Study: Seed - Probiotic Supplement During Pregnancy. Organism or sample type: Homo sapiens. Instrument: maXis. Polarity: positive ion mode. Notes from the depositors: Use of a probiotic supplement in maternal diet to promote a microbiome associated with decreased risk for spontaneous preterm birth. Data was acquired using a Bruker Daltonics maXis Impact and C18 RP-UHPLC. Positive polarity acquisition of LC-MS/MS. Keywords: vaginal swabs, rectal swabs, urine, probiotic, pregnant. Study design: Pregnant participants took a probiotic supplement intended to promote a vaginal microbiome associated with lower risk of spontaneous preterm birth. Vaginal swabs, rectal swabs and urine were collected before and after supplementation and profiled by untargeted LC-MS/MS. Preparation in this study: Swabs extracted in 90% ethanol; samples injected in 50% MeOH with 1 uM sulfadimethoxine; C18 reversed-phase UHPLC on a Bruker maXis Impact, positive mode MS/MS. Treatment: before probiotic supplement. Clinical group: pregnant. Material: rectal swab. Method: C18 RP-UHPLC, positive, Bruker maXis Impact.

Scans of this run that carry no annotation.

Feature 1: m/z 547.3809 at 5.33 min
105.0674; 2% / 125.0957; 2% / 149.0586; 2% / 193.1175; 3% / 233.0806; 2% / 291.1591; 2% /
307.0931; 5% / 337.1084; 4% / 431.2728; 2% / 475.2907; 2% / 529.3358; 2% / 544.3663; 2% /
545.3630; 29% / 547.3821; 100%

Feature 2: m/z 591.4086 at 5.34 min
125.0926; 3% / 157.0825; 2% / 213.1090; 3% / 227.1249; 2% / 279.1547; 5% / 307.0963; 6% /
335.2273; 2% / 337.1107; 2% / 338.1105; 2% / 351.2145; 2% / 401.2207; 3% / 589.3247; 7% /
589.3948; 21% / 591.4120; 100%

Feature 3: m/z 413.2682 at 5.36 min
95.0842; 8% / 185.0608; 6% / 209.0472; 6% / 335.1891; 6% / 339.2217; 6% / 353.2013; 7% /
411.2344; 9% / 413.2730; 100%

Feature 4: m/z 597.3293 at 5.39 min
125.0973; 5% / 171.1004; 4% / 211.0925; 14% / 227.1278; 8% / 371.2107; 3% / 387.2371; 4% /
409.2216; 18% / 410.2237; 6% / 437.2146; 10% / 470.2674; 5% / 594.3538; 4% / 594.4257; 3% /
595.3449; 16% / 597.3293; 100%

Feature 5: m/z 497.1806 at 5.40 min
125.0922; 2% / 129.0506; 8% / 149.0593; 2% / 195.1025; 1% / 233.0774; 27% / 234.0795; 3% /
277.0673; 19% / 278.0705; 2% / 375.1415; 1% / 381.0955; 22% / 382.1001; 3% / 495.2595; 1% /
495.3050; 3% / 497.1804; 100%

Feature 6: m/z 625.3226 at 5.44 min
211.0936; 6% / 227.1261; 3% / 393.9700; 3% / 413.9790; 2% / 415.9739; 2% / 437.2174; 17% /
438.2190; 4% / 475.9949; 2% / 477.9909; 5% / 540.0097; 13% / 558.0199; 4% / 622.0331; 100% /
623.0358; 27% / 625.3238; 52%

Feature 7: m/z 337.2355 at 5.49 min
121.0984; 5% / 135.0806; 5% / 321.2910; 8% / 335.2204; 37% / 337.2354; 100%

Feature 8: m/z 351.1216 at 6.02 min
122.1015; 3% / 153.0504; 5% / 233.0774; 3% / 255.9709; 6% / 311.1869; 5% / 329.2006; 5% /
349.1932; 3% / 351.1222; 100%

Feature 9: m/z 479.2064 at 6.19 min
133.0842; 2% / 135.1156; 2% / 149.1312; 3% / 163.0736; 2% / 191.1766; 2% / 211.1454; 2% /
308.2270; 3% / 327.1821; 2% / 339.2937; 3% / 460.3137; 6% / 461.3059; 3% / 477.2836; 10% /
477.3240; 6% / 479.2056; 100%

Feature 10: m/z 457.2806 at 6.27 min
95.0841; 1% / 133.1003; 1% / 136.9168; 1% / 147.1168; 1% / 163.1109; 1% / 213.1251; 1% /
263.1309; 1% / 416.3589; 1% / 454.1943; 6% / 454.8324; 2% / 455.1956; 2% / 455.3058; 1% /
455.3290; 1% / 457.2805; 100%

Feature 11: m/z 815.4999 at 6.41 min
89.0584; 2% / 102.0657; 1% / 133.0840; 2% / 155.1003; 1% / 163.0773; 1% / 177.1123; 2% /
247.2057; 1% / 291.2359; 1% / 365.1391; 3% / 471.3496; 1% / 812.4915; 1% / 812.9882; 2% /
813.5081; 2% / 815.4975; 100%

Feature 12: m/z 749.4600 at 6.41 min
89.0583; 2% / 121.0639; 1% / 124.0797; 1% / 133.0845; 4% / 165.0896; 1% / 177.1125; 2% /
247.2069; 2% / 291.2315; 2% / 365.1368; 1% / 707.3022; 1% / 746.4499; 3% / 746.9508; 2% /
747.4509; 1% / 749.4567; 100%

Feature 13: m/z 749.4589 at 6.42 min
89.0585; 1% / 121.0630; 1% / 124.0803; 1% / 133.0848; 3% / 147.0794; 1% / 177.1121; 1% /
247.2063; 1% / 291.2334; 1% / 365.1374; 1% / 746.4473; 2% / 746.9510; 1% / 747.4537; 1% /
749.4569; 100%

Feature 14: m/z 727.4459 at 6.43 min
89.0589; 1% / 102.0668; 1% / 121.0637; 1% / 133.0847; 2% / 165.0912; 1% / 177.1117; 1% /
247.2063; 1% / 291.2330; 1% / 724.4314; 1% / 724.9366; 1% / 725.4365; 1% / 727.4435; 100%

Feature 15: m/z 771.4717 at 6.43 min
89.0574; 1% / 121.0642; 1% / 133.0856; 2% / 177.1120; 1% / 247.2067; 1% / 365.1373; 1% /
727.4405; 1% / 727.9490; 1% / 768.4598; 1% / 768.9675; 1% / 769.4652; 1% / 771.4696; 100%

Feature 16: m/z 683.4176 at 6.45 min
89.0586; 1% / 121.0635; 1% / 133.0848; 2% / 165.0901; 1% / 177.1119; 1% / 247.2061; 1% /
291.2345; 1% / 365.1371; 1% / 366.1428; 1% / 640.3596; 1% / 680.4080; 1% / 680.9084; 1% /
681.4128; 1% / 683.4166; 100%

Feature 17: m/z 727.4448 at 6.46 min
89.0585; 1% / 124.0793; 1% / 133.0853; 2% / 177.1102; 1% / 247.2059; 1% / 683.4180; 1% /
683.9161; 1% / 724.4305; 1% / 724.4999; 1% / 724.9379; 1% / 725.4346; 1% / 727.4442; 100%

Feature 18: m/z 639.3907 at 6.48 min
89.0581; 1% / 121.0632; 1% / 133.0854; 1% / 247.2062; 1% / 319.1953; 1% / 320.1985; 1% /
337.2077; 1% / 338.2097; 1% / 343.2232; 1% / 636.3840; 1% / 636.4466; 1% / 636.8857; 1% /
637.3694; 1% / 639.3898; 100%

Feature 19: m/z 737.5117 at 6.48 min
737.5119; 100%

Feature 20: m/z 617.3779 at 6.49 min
89.0594; 1% / 133.0849; 2% / 321.2420; 15% / 322.2454; 2% / 393.9746; 1% / 455.9916; 1% /
475.9981; 1% / 477.9943; 2% / 540.0116; 4% / 558.0247; 1% / 614.3663; 2% / 614.8700; 1% /
615.3692; 1% / 617.3761; 100%

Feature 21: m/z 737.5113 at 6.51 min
341.2675; 1% / 735.4476; 1% / 737.5114; 100%

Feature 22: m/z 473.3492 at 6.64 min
472.3035; 1% / 473.3490; 100%

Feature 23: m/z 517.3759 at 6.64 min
516.3315; 1% / 517.3762; 100%

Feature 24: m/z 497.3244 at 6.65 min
85.1003; 1% / 89.0583; 3% / 133.0848; 3% / 177.1110; 1% / 433.1989; 1% / 477.3029; 1% /
494.3155; 3% / 494.8148; 2% / 495.3136; 2% / 497.3230; 100%

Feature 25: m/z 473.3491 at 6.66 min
472.3021; 1% / 472.8013; 1% / 473.3492; 100%

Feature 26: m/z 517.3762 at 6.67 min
516.3285; 2% / 516.8290; 1% / 517.3761; 100%

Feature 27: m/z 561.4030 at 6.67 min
133.0848; 1% / 559.3842; 1% / 561.4030; 100%

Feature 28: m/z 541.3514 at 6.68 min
89.0584; 2% / 133.0847; 1% / 177.1120; 1% / 538.3436; 2% / 538.8436; 2% / 539.3513; 1% /
541.3505; 100%

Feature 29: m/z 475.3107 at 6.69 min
473.3490; 100% / 475.3101; 36%

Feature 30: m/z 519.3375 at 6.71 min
516.3286; 2% / 517.3763; 97% / 519.3370; 100%

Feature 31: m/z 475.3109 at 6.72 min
89.0581; 2% / 133.0853; 2% / 472.3018; 6% / 472.8040; 4% / 473.3493; 100% / 475.3102; 94%

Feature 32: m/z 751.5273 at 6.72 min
751.5272; 100%

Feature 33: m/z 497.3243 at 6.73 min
89.0586; 1% / 133.0858; 2% / 177.1120; 1% / 494.3114; 3% / 494.8157; 3% / 495.3222; 1% /
497.3228; 100%

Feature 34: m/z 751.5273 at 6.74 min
751.5275; 100%

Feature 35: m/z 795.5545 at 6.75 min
795.5544; 100%

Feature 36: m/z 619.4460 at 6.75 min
477.9937; 1% / 540.0110; 2% / 558.0242; 1% / 617.4290; 1% / 619.4462; 100%

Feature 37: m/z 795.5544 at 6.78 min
795.5541; 100%

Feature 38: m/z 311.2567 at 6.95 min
69.0697; 4% / 95.0817; 4% / 105.0335; 8% / 149.0597; 14% / 183.1380; 5% / 197.1512; 7% /
311.2568; 100%

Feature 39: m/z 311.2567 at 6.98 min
91.0509; 5% / 95.0836; 5% / 105.0343; 6% / 117.0627; 5% / 133.0999; 6% / 149.0594; 17% /
175.1472; 5% / 311.2572; 100%

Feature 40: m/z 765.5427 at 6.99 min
445.2390; 1% / 763.5233; 1% / 765.5416; 100%

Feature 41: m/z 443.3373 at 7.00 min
159.0174; 2% / 179.0672; 7% / 231.0392; 1% / 259.0346; 7% / 277.0450; 1% / 287.1030; 2% /
315.0975; 9% / 333.1089; 5% / 343.1658; 2% / 345.1823; 1% / 371.1615; 2% / 389.1719; 11% /
390.1750; 1% / 443.3373; 100%

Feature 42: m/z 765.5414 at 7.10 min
763.5153; 1% / 765.5411; 100%

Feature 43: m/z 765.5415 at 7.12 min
763.4782; 1% / 763.5236; 1% / 765.5410; 100%

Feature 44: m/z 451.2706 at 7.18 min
133.0981; 8% / 135.1127; 6% / 163.1492; 5% / 177.1112; 5% / 189.1639; 13% / 207.1722; 12% /
215.1428; 5% / 229.1568; 16% / 233.1531; 13% / 395.2037; 5% / 415.3214; 6% / 437.3424; 9% /
449.3005; 11% / 451.2707; 100%

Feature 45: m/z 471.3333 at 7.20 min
81.0683; 2% / 95.0846; 3% / 105.0698; 2% / 147.1189; 2% / 169.0091; 2% / 343.2244; 2% /
385.2728; 2% / 399.3091; 4% / 413.3224; 2% / 451.3214; 3% / 453.3442; 2% / 468.3149; 5% /
469.3307; 16% / 471.3309; 100%

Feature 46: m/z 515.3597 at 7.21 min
109.0978; 1% / 191.1770; 1% / 217.1011; 1% / 399.3084; 1% / 457.3543; 2% / 512.3381; 3% /
512.4012; 1% / 512.8400; 2% / 513.3754; 9% / 515.3589; 100%

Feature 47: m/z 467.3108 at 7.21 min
95.0843; 4% / 133.0844; 5% / 145.0969; 4% / 171.1168; 6% / 199.1381; 6% / 213.1626; 5% /
303.1973; 5% / 451.3360; 6% / 464.3092; 5% / 465.2249; 4% / 465.3289; 15% / 467.3125; 100%

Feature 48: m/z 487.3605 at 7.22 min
209.0770; 14% / 217.1566; 2% / 275.1131; 2% / 285.1859; 2% / 345.2057; 2% / 381.3178; 2% /
423.3307; 10% / 424.3322; 3% / 427.3214; 2% / 467.3175; 2% / 469.3335; 35% / 470.3359; 10% /
485.3393; 6% / 487.3631; 100%

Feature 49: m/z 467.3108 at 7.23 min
107.0850; 5% / 133.0866; 4% / 153.0919; 6% / 157.0959; 4% / 159.1134; 4% / 263.1611; 4% /
277.2164; 4% / 413.3274; 8% / 464.3167; 7% / 465.3028; 49% / 467.3120; 100%

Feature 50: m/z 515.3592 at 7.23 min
125.0938; 1% / 217.1061; 2% / 285.1799; 1% / 399.3155; 1% / 443.2986; 1% / 443.3360; 1% /
457.3523; 1% / 459.3430; 1% / 473.3114; 1% / 475.3224; 1% / 512.3389; 4% / 513.2880; 2% /
513.3776; 11% / 515.3588; 100%

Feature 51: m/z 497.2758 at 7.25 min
133.0829; 2% / 267.1651; 9% / 273.1801; 2% / 285.1720; 9% / 303.1845; 5% / 367.1436; 3% /
367.2081; 4% / 395.2026; 3% / 423.1964; 3% / 441.2104; 10% / 442.2136; 3% / 453.3354; 3% /
495.3455; 12% / 497.2751; 100%

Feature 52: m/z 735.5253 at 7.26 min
337.1033; 1% / 615.4315; 1% / 732.4879; 2% / 733.4186; 2% / 733.5073; 5% / 735.5271; 100%

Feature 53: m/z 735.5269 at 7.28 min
369.3000; 1% / 615.4204; 1% / 616.4381; 1% / 631.3891; 1% / 732.5059; 2% / 733.5095; 3% /
735.5270; 100%

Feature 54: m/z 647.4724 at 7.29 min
335.2239; 1% / 337.1057; 3% / 529.3762; 1% / 644.4500; 1% / 645.4506; 4% / 647.4725; 100%

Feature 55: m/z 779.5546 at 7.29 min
337.1082; 1% / 395.3652; 1% / 631.3896; 1% / 776.5273; 3% / 777.5317; 3% / 779.5554; 100%

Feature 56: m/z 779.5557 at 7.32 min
128.9503; 1% / 337.1048; 1% / 449.2462; 1% / 775.5303; 1% / 776.5306; 2% / 777.4277; 1% /
777.5296; 3% / 779.5557; 100%

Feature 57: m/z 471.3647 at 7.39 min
229.1559; 2% / 366.2946; 1% / 367.2960; 2% / 383.3341; 8% / 384.3378; 3% / 407.3402; 1% /
423.3246; 1% / 425.3418; 9% / 426.3472; 2% / 435.3247; 2% / 453.3401; 24% / 454.3413; 7% /
469.3505; 3% / 471.3674; 100%

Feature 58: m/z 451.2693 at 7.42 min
109.1013; 6% / 133.0854; 5% / 149.1320; 5% / 151.0746; 5% / 161.0971; 5% / 205.1564; 5% /
245.2260; 7% / 325.2830; 5% / 383.3330; 12% / 395.2031; 7% / 425.3416; 4% / 435.3252; 5% /
449.3253; 7% / 451.2689; 100%

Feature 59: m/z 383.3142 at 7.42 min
111.0369; 3% / 123.1145; 2% / 127.0307; 2% / 129.0436; 2% / 133.1007; 2% / 145.0399; 3% /
176.9691; 2% / 363.3211; 2% / 381.2941; 2% / 381.3304; 13% / 383.3145; 100%

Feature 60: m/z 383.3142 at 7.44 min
83.0832; 1% / 95.0062; 1% / 109.0997; 2% / 111.0357; 6% / 112.0383; 1% / 135.1202; 1% /
145.0421; 3% / 161.1310; 2% / 363.3305; 2% / 381.3318; 13% / 383.3138; 100%

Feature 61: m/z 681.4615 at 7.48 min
215.1270; 1% / 337.1052; 5% / 349.2718; 2% / 353.2691; 7% / 365.1376; 9% / 366.1393; 2% /
411.3483; 1% / 613.4126; 2% / 615.4300; 1% / 678.4632; 4% / 679.4448; 8% / 679.9052; 1% /
681.4600; 100%

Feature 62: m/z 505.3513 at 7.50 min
171.0611; 1% / 225.1107; 3% / 337.1669; 1% / 463.3170; 1% / 465.3436; 2% / 467.3508; 1% /
479.3532; 2% / 480.3647; 2% / 502.3835; 13% / 503.3339; 4% / 503.3853; 5% / 503.8425; 1% /
505.3517; 100%

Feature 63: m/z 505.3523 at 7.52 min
95.0872; 1% / 127.0353; 1% / 156.0754; 1% / 225.1098; 2% / 337.1631; 3% / 338.1720; 1% /
377.2051; 2% / 449.3008; 1% / 463.3210; 1% / 465.3281; 1% / 502.3826; 12% / 503.3427; 3% /
503.3848; 6% / 505.3522; 100%

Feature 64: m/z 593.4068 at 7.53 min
81.0659; 1% / 177.1056; 1% / 215.1365; 1% / 287.1418; 1% / 411.3640; 33% / 412.3666; 12% /
413.3726; 1% / 429.3736; 1% / 590.3945; 1% / 590.4377; 3% / 591.3163; 1% / 591.3935; 4% /
593.4058; 100%

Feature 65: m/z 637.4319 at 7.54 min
183.1037; 1% / 634.4595; 13% / 635.3096; 1% / 635.4164; 6% / 635.4525; 7% / 637.4327; 100%

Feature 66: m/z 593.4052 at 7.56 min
187.1497; 1% / 203.1828; 1% / 215.0908; 1% / 287.1548; 1% / 393.3540; 1% / 395.3680; 1% /
411.3638; 8% / 412.3643; 3% / 465.2500; 1% / 466.2498; 1% / 590.4000; 3% / 590.4404; 6% /
591.3847; 4% / 593.4062; 100%

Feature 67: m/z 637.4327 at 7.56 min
215.1267; 3% / 355.2242; 1% / 440.3577; 1% / 443.3373; 1% / 509.2626; 1% / 633.4674; 2% /
634.4603; 34% / 635.3474; 1% / 635.4681; 12% / 637.4328; 100%

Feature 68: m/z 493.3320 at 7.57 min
173.1321; 2% / 211.0941; 1% / 275.2739; 1% / 316.1878; 2% / 411.2020; 2% / 411.3291; 2% /
439.1960; 2% / 441.2160; 2% / 449.3076; 10% / 449.3432; 7% / 450.3029; 4% / 451.3110; 3% /
491.3346; 11% / 493.3316; 100%

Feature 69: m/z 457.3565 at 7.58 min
121.0982; 4% / 133.0997; 5% / 147.1160; 4% / 149.1313; 4% / 161.1317; 4% / 175.1443; 4% /
187.1463; 4% / 421.3476; 29% / 422.3482; 9% / 437.3428; 5% / 439.3607; 14% / 440.3583; 5% /
455.3527; 36% / 457.3517; 100%

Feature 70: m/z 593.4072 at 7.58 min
159.1148; 1% / 215.1371; 1% / 393.3524; 6% / 394.3595; 1% / 411.3631; 6% / 412.3661; 2% /
479.3499; 1% / 537.3281; 1% / 589.4368; 2% / 590.4374; 23% / 591.3090; 1% / 591.3857; 8% /
591.4354; 8% / 593.4070; 100%

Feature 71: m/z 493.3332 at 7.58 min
109.0997; 3% / 159.1154; 2% / 175.1115; 2% / 247.1660; 2% / 344.1843; 2% / 439.1936; 6% /
441.2188; 4% / 449.3038; 5% / 491.3343; 15% / 493.3319; 100%

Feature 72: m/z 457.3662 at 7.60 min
95.0844; 4% / 121.0998; 4% / 161.1313; 7% / 173.1308; 7% / 175.1468; 7% / 187.1457; 4% /
215.1429; 6% / 403.3375; 6% / 421.3471; 44% / 422.3499; 12% / 437.3441; 19% / 439.3591; 13% /
440.3591; 5% / 455.3537; 100%

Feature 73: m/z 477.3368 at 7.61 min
111.1132; 1% / 147.1157; 1% / 191.1752; 1% / 251.0455; 20% / 252.0501; 2% / 307.1085; 18% /
308.1109; 3% / 363.1725; 17% / 364.1736; 3% / 413.3468; 2% / 419.2354; 2% / 441.3306; 1% /
475.3344; 3% / 477.3364; 100%

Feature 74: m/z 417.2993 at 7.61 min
107.0856; 4% / 249.1134; 4% / 397.3463; 5% / 414.3260; 7% / 415.3299; 6% / 415.3621; 4% /
417.2992; 100%

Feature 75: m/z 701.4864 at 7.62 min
337.1058; 1% / 631.3988; 2% / 697.9608; 1% / 698.4612; 4% / 699.3149; 1% / 699.4669; 10% /
701.4865; 100%

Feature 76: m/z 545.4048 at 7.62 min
215.1267; 1% / 385.2846; 1% / 542.3467; 1% / 543.3416; 1% / 543.3856; 8% / 545.4052; 100%

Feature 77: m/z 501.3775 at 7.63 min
172.1047; 1% / 442.2233; 2% / 498.2828; 2% / 499.3629; 4% / 501.3787; 100%

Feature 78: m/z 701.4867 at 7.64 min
698.4802; 3% / 699.4631; 11% / 701.4866; 100%

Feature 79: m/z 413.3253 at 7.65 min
105.0681; 2% / 107.0846; 2% / 131.0846; 3% / 135.1123; 2% / 147.1156; 4% / 157.0984; 3% /
159.1149; 4% / 161.1286; 2% / 255.2070; 3% / 413.3252; 100%

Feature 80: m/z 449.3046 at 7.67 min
121.0999; 8% / 135.1136; 9% / 136.0730; 8% / 143.0678; 13% / 157.1024; 7% / 161.1301; 9% /
163.1462; 5% / 165.0542; 9% / 185.1345; 6% / 221.2258; 6% / 447.3040; 13% / 449.3066; 100%

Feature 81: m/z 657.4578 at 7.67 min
497.3201; 1% / 653.9399; 1% / 654.4308; 4% / 654.4906; 1% / 654.9446; 1% / 655.3727; 2% /
655.4405; 8% / 657.4589; 100%

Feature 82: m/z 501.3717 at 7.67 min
187.1468; 3% / 188.0648; 3% / 199.0920; 3% / 225.1069; 3% / 463.3160; 3% / 498.3547; 5% /
499.3068; 5% / 499.3697; 12% / 501.3643; 100%

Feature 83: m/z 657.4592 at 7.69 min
141.1316; 1% / 267.1250; 2% / 357.2170; 1% / 653.9306; 1% / 654.3652; 1% / 654.4603; 3% /
655.3670; 1% / 655.4395; 10% / 657.4580; 100%

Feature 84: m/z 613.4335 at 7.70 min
317.1732; 1% / 526.2708; 1% / 609.9090; 2% / 610.3454; 4% / 610.4131; 3% / 610.9286; 1% /
611.3439; 2% / 611.4142; 10% / 613.4314; 100%

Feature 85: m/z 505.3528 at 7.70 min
225.1063; 4% / 338.1003; 4% / 427.3436; 8% / 428.3432; 3% / 463.3766; 3% / 465.2946; 4% /
484.3481; 4% / 502.3303; 4% / 502.3732; 8% / 503.3214; 13% / 503.8210; 5% / 505.3520; 100%

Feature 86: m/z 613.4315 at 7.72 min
394.3608; 3% / 395.3566; 1% / 412.3701; 2% / 609.9113; 2% / 610.3514; 4% / 610.4182; 2% /
611.4199; 9% / 613.4321; 100%

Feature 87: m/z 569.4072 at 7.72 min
123.1178; 1% / 311.2945; 2% / 368.3524; 2% / 369.3500; 1% / 389.2550; 1% / 447.2975; 1% /
487.3206; 1% / 566.3671; 1% / 567.3167; 1% / 567.3887; 11% / 569.4053; 100%

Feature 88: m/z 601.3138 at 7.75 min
179.0666; 11% / 259.0335; 16% / 315.0973; 43% / 316.1001; 6% / 443.1839; 4% / 471.1752; 9% /
499.2460; 13% / 500.2480; 4% / 501.2595; 5% / 527.2402; 15% / 528.2430; 5% / 545.2526; 16% /
546.2549; 4% / 601.3139; 100%

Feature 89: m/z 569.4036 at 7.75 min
189.1663; 1% / 251.1302; 1% / 447.2986; 1% / 507.2975; 1% / 565.8918; 1% / 566.3987; 2% /
567.3155; 2% / 567.3912; 11% / 569.4033; 100%

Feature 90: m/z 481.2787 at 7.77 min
423.3209; 4% / 425.2164; 12% / 441.2418; 4% / 463.3184; 7% / 478.3269; 4% / 479.3345; 27% /
481.2820; 100%

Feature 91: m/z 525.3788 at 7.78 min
523.3624; 14% / 525.3774; 100%
